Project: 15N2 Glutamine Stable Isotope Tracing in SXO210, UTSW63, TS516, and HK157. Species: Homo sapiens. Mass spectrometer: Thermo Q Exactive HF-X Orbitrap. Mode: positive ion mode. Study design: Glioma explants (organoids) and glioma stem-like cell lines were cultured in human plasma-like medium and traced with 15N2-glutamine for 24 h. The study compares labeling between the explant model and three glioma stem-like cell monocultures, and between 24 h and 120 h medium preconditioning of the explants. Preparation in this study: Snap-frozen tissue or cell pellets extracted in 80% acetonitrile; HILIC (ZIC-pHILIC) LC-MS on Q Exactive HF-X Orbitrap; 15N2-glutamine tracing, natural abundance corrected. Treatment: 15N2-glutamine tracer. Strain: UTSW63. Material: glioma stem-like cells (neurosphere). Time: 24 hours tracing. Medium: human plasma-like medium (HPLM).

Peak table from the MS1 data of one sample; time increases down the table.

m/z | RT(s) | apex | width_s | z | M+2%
295.102 | 853 | 1.9e5 | 145 | - | -
378.899 | 853 | 9.9e4 | 116 | - | -
224.795 | 853 | 7.6e4 | 41 | - | -
392.873 | 853 | 7.1e4 | 22 | - | -
179.990 | 853 | 4.5e4 | 18 | - | -
166.086 | 853 | 4.1e4 | 30 | - | -
109.101 | 853 | 4.0e4 | 24 | - | -
120.023 | 853 | 3.7e4 | 20 | - | -
473.900 | 853 | 3.1e4 | 19 | - | -
412.887 | 853 | 3.1e4 | 37 | - | -
275.923 | 853 | 3.0e4 | 16 | - | -
422.862 | 853 | 3.0e4 | 14 | - | -
391.283 | 853 | 2.4e4 | 11 | - | -
392.909 | 853 | 2.1e4 | 16 | - | -
330.072 | 853 | 1.8e4 | 11 | - | -
161.050 | 854 | 1.3e5 | 85 | - | -
385.152 | 854 | 1.2e5 | 127 | - | -
124.039 | 854 | 8.8e4 | 30 | - | -
376.935 | 854 | 7.2e4 | 63 | - | -
556.852 | 854 | 6.5e4 | 21 | - | -
201.071 | 854 | 5.1e4 | 14 | - | -
341.017 | 854 | 4.6e4 | 51 | - | -
245.070 | 854 | 4.2e4 | 48 | - | -
202.068 | 854 | 4.0e4 | 35 | - | -
432.084 | 854 | 3.6e4 | 27 | - | -
674.761 | 854 | 3.6e4 | 26 | - | -
337.941 | 854 | 2.7e4 | 11 | - | -
169.001 | 854 | 2.2e4 | 16 | - | -
216.011 | 855 | 7.4e4 | 46 | - | -
220.966 | 855 | 5.9e4 | 34 | - | -
313.112 | 855 | 4.1e4 | 22 | - | -
494.848 | 855 | 3.5e4 | 54 | - | -
110.060 | 855 | 3.0e4 | 27 | - | -
299.922 | 855 | 2.3e4 | 6 | - | -
258.951 | 855 | 2.1e4 | 15 | - | -
495.882 | 856 | 6.8e4 | 29 | - | -
90.074 | 856 | 5.3e4 | 25 | - | -
786.781 | 856 | 4.0e4 | 23 | - | -
290.268 | 856 | 4.0e4 | 14 | - | -
88.021 | 856 | 3.9e4 | 19 | - | -
